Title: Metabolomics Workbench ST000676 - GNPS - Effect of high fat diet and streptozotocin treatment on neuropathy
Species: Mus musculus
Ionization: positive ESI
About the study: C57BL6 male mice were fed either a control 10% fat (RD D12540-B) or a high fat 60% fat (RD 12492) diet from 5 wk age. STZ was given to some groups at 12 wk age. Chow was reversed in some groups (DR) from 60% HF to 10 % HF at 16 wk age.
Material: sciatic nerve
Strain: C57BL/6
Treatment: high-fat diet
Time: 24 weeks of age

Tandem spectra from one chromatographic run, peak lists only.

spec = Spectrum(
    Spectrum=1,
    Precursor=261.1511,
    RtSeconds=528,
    data=[(83.0853, 20), (98.9752, 1000), (99.9778, 214), (140.0022, 214), (141.0076, 424), (141.0903, 26), (158.9964, 222), (159.0306, 284), (160.0025, 83), (160.0360, 222), (177.0681, 88), (177.0850, 29), (200.0599, 155), (201.0622, 654), (201.0993, 156), (219.0460, 65), (220.0519, 65), (220.0644, 65), (244.1943, 240)]
)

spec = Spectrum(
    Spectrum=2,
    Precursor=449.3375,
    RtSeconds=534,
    data=[(59.0637, 363), (59.0871, 15), (171.1499, 20), (321.2103, 156), (322.2204, 72), (336.1835, 28), (393.3066, 10), (449.3322, 1000)]
)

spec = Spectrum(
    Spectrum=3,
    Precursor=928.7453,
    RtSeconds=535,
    data=[(184.0731, 65), (825.5673, 21), (868.6080, 107), (870.6938, 1000), (928.7484, 268)]
)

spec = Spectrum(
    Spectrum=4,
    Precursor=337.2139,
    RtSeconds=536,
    data=[(59.0636, 1000), (59.0858, 29), (254.1405, 15), (279.0995, 15), (302.2141, 48), (337.2112, 789)]
)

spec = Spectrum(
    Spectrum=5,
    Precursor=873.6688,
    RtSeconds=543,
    data=[(86.0981, 33), (125.0005, 81), (184.0734, 1000), (184.9662, 34), (185.0758, 362), (608.4639, 42), (609.4686, 67), (690.6453, 33), (870.9260, 349)]
)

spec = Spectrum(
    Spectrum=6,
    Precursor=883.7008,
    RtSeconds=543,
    data=[(184.0734, 92), (689.6418, 17), (711.6234, 61), (835.6164, 112), (872.7107, 1000), (873.7099, 66), (883.6969, 292)]
)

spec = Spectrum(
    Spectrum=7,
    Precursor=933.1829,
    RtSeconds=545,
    data=[(184.0734, 57), (185.0759, 16), (872.7000, 13), (873.7205, 107), (874.7156, 1000), (875.7200, 66), (894.6830, 55), (895.6949, 59), (910.6624, 13), (933.1868, 190)]
)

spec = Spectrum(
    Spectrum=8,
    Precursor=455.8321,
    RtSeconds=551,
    data=[(86.0963, 15), (124.9988, 13), (163.0160, 26), (166.0611, 13), (320.1979, 13), (321.2111, 1000), (339.2193, 21), (407.3212, 159), (455.8324, 474)]
)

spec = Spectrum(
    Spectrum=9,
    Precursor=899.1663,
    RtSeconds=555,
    data=[(125.0002, 29), (184.0731, 1000), (504.3472, 34), (899.1703, 141)]
)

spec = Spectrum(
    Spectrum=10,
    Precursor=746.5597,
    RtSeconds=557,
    data=[(184.0728, 470), (310.3138, 24), (339.2864, 39), (389.2975, 18), (397.3705, 22), (425.4023, 30), (605.5496, 1000), (631.5644, 55), (680.6138, 31), (686.6293, 23), (729.6375, 73)]
)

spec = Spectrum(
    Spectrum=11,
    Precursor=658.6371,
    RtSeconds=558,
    data=[(360.3526, 131), (640.6280, 1000), (658.6465, 454)]
)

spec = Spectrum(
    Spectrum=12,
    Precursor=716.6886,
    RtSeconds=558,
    data=[(59.0628, 102), (111.0930, 7), (184.0776, 9), (325.2873, 41), (339.2911, 107), (339.3185, 10), (378.2742, 27), (378.2904, 25), (462.2864, 23), (575.4918, 26), (575.5153, 70), (601.5176, 84), (601.5350, 118), (609.2607, 103), (661.6068, 11), (699.4030, 6), (699.4888, 6), (714.4037, 12), (716.6943, 1000)]
)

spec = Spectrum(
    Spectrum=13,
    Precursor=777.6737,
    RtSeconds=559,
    data=[(59.0621, 58), (184.0694, 32), (184.0778, 26), (321.2018, 60), (321.2225, 30), (342.3019, 12), (385.2594, 26), (385.2823, 46), (386.2803, 52), (388.2981, 10), (393.2943, 13), (592.5845, 16), (604.5441, 49), (636.5291, 25), (636.5557, 63), (641.6224, 59), (662.6252, 283), (717.5507, 18), (717.5745, 45), (760.5459, 18), (760.6121, 46), (777.6633, 1000)]
)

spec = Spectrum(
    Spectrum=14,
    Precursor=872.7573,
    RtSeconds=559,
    data=[(86.0976, 30), (124.9997, 83), (184.0727, 1000), (184.9616, 42), (504.3450, 30), (608.4647, 91), (687.6285, 50), (689.6327, 36), (869.9281, 294)]
)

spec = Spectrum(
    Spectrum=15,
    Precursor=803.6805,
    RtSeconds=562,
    data=[(59.0629, 20), (184.0738, 49), (339.2821, 10), (367.3762, 5), (413.2665, 112), (576.5118, 6), (605.6100, 6), (622.6028, 8), (641.6194, 11), (641.6498, 11), (661.6086, 12), (662.6186, 161), (688.6263, 35), (743.6243, 9), (760.5082, 10), (785.6610, 8), (785.6926, 8), (786.6127, 5), (786.6594, 6), (803.6757, 1000)]
)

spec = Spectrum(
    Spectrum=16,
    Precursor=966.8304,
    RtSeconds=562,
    data=[(264.2671, 67), (401.2967, 15), (520.5151, 14), (530.5309, 66), (548.5397, 208), (566.5524, 39), (576.5652, 13), (894.7203, 16), (931.7518, 18), (948.8189, 1000), (966.8232, 929)]
)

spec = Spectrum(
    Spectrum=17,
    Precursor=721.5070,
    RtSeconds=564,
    data=[(59.0621, 45), (184.0732, 28), (580.5416, 34), (605.5560, 12), (606.5526, 488), (623.5283, 6), (662.6953, 6), (663.4730, 6), (704.5080, 6), (704.5351, 8), (704.5735, 8), (719.2451, 29), (721.5076, 1000)]
)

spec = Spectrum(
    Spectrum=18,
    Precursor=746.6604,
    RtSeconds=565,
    data=[(184.0733, 357), (203.1841, 28), (269.2285, 23), (287.2380, 80), (310.3117, 30), (339.2871, 28), (361.2757, 84), (425.3957, 452), (604.5528, 22), (605.5490, 1000), (631.5713, 76), (711.6282, 88), (711.6588, 28), (729.6421, 210)]
)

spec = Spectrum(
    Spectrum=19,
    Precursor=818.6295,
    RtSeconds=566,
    data=[(184.0727, 783), (185.0768, 94), (186.0793, 41), (633.5828, 576), (760.5809, 1000)]
)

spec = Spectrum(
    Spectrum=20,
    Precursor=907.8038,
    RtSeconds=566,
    data=[(59.0641, 23), (184.0750, 9), (339.2958, 16), (576.5154, 8), (590.5295, 15), (603.5359, 15), (604.5366, 11), (607.5243, 13), (608.5196, 37), (633.5172, 8), (689.6451, 12), (724.5940, 8), (737.6265, 8), (835.5955, 9), (835.6342, 13), (848.6107, 7), (849.6439, 9), (849.6984, 7), (849.7239, 8), (861.6335, 7), (872.6866, 18), (872.7563, 18), (890.7465, 7), (890.7946, 10), (894.6848, 157), (894.7243, 33), (895.7013, 9), (907.7977, 1000)]
)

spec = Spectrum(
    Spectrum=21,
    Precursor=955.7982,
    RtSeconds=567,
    data=[(59.0627, 12), (184.0726, 15), (836.6354, 11), (838.6236, 6), (849.6224, 5), (868.6736, 20), (868.7260, 6), (870.6926, 6), (870.7072, 12), (872.7083, 260), (872.7865, 5), (894.6840, 8), (895.5876, 5), (895.6600, 19), (895.6946, 88), (897.7095, 76), (898.7031, 6), (908.6940, 10), (908.7471, 6), (920.7146, 7), (955.8036, 1000)]
)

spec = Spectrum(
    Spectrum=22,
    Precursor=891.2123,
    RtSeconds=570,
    data=[(184.0733, 341), (185.0771, 47), (186.0765, 36), (573.4897, 44), (575.5034, 293), (576.4993, 42), (577.5197, 354), (591.4968, 648), (592.5010, 81), (593.5146, 117), (603.5400, 181), (604.5384, 36), (617.5125, 573), (618.5182, 74), (619.5275, 156), (711.6130, 59), (712.6474, 38), (725.6567, 37), (726.6438, 46), (835.6143, 96), (849.6304, 67), (850.6285, 56), (850.6656, 62), (872.7104, 987), (873.7119, 934), (886.7224, 880), (887.7295, 962), (891.2040, 1000)]
)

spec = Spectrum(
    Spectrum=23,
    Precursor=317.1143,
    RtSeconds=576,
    data=[(88.1119, 7), (240.0829, 49), (256.9549, 64), (282.2589, 67), (317.1114, 1000)]
)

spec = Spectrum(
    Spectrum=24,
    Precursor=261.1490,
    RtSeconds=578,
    data=[(55.0549, 208), (98.9735, 1000), (99.9748, 140), (139.9974, 83), (140.0108, 249), (152.1062, 345), (160.0356, 531), (226.1462, 526), (261.1528, 226)]
)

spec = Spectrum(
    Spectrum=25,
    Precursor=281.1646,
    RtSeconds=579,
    data=[(65.0414, 10), (93.0355, 12), (121.0279, 28), (122.0314, 38), (123.0337, 29), (149.0233, 575), (150.0266, 782), (151.0283, 1000), (205.0869, 47), (206.0877, 87), (207.0916, 182), (281.1651, 230)]
)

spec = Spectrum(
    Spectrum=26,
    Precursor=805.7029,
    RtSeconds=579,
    data=[(59.0629, 36), (184.0740, 17), (321.1979, 9), (321.2153, 9), (395.4085, 8), (407.3159, 25), (413.2574, 12), (414.2748, 13), (506.4302, 16), (508.4373, 8), (520.4240, 10), (534.4656, 7), (560.4903, 8), (602.5341, 12), (606.5388, 8), (620.5612, 27), (685.5983, 12), (690.6429, 143), (690.6797, 16), (718.5814, 9), (745.5801, 22), (745.6122, 42), (745.6437, 8), (747.5872, 15), (787.7604, 14), (795.6135, 7), (795.6801, 7), (805.6973, 1000)]
)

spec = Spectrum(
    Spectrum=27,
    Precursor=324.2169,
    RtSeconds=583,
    data=[(86.1029, 35), (113.0626, 26), (117.0547, 27), (149.0244, 1000), (181.0602, 50), (205.0834, 420), (223.0998, 74), (278.2812, 21), (279.1587, 727), (282.1867, 21), (306.1804, 87), (307.2359, 44), (307.2619, 65)]
)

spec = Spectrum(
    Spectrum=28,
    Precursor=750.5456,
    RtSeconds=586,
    data=[(88.1124, 44), (164.0121, 5), (337.2734, 56), (361.2779, 10), (390.2799, 14), (453.4300, 96), (587.5407, 5), (609.4849, 8), (652.5346, 9), (707.5007, 33), (715.5918, 11), (715.6585, 170), (732.7261, 13), (733.6866, 18), (748.1646, 12), (750.5518, 1000)]
)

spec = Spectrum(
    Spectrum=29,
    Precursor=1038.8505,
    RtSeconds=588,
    data=[(264.2688, 29), (574.5557, 13), (590.5838, 13), (592.5609, 11), (602.5862, 111), (604.5989, 15), (620.5947, 118), (630.6176, 17), (638.6071, 14), (648.6311, 14), (739.6315, 19), (876.8405, 13), (1020.8802, 1000)]
)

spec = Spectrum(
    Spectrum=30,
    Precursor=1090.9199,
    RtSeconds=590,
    data=[(264.2671, 14), (616.5998, 12), (628.5994, 111), (630.6164, 31), (646.6107, 114), (648.6257, 42), (664.6233, 13), (666.6307, 14), (791.6572, 16), (1072.9087, 1000), (1073.9187, 12), (1090.9125, 914)]
)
